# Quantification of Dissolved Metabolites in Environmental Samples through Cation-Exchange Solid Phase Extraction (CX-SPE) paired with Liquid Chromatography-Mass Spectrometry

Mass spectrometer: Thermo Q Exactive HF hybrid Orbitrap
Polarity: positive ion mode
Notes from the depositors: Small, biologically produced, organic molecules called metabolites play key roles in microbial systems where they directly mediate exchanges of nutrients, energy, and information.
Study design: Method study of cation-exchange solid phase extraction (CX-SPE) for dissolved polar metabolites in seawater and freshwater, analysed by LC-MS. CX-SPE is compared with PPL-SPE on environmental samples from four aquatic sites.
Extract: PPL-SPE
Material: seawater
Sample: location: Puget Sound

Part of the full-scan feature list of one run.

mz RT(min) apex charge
60.058 17.09 5.4e5 -
60.058 17.44 5.8e5 -
221.017 17.56 3.3e5 -
60.058 17.61 5.7e5 -
143.040 17.65 2.7e6 -
60.058 17.86 6.1e5 -
102.013 17.91 3.0e5 -
60.058 17.95 6.1e5 -
198.001 18.03 6.4e5 -
119.040 18.07 6.0e5 -
60.058 18.42 6.0e5 -
60.064 18.67 2.0e6 -
269.125 18.97 2.4e5 1
161.050 19.08 8.8e5 -
60.058 19.32 6.0e5 -
120.024 19.94 5.8e5 -
123.040 20.57 9.6e5 1
164.067 20.58 5.6e5 -
60.058 20.76 5.8e5 -
61.048 20.81 2.2e5 -
62.982 21.34 2.3e5 -
128.954 21.44 1.1e6 -
141.051 21.44 2.5e5 1
87.092 21.52 7.1e6 -
85.077 21.52 6.1e6 -
103.087 21.52 2.6e6 -
111.092 21.52 2.5e6 -
126.103 21.52 2.3e6 -
97.076 21.52 1.1e6 -
100.087 21.52 9.3e5 -
119.082 21.52 8.3e5 -
70.066 21.52 7.6e5 -
109.076 21.52 6.8e5 -
117.102 21.52 6.5e5 -
139.098 21.52 5.4e5 -
127.087 21.52 5.4e5 -
115.087 21.52 5.4e5 -
113.108 21.52 5.3e5 -
116.082 21.52 4.9e5 -
128.082 21.52 4.2e5 -
89.071 21.52 3.8e5 -
154.097 21.52 3.7e5 -
165.114 21.52 3.3e5 -
138.103 21.52 3.2e5 -
129.102 21.52 2.9e5 -
151.098 21.52 2.8e5 -
101.108 21.52 2.5e5 -
131.082 21.52 2.5e5 -
95.019 21.52 2.2e5 -
150.103 21.52 2.2e5 -
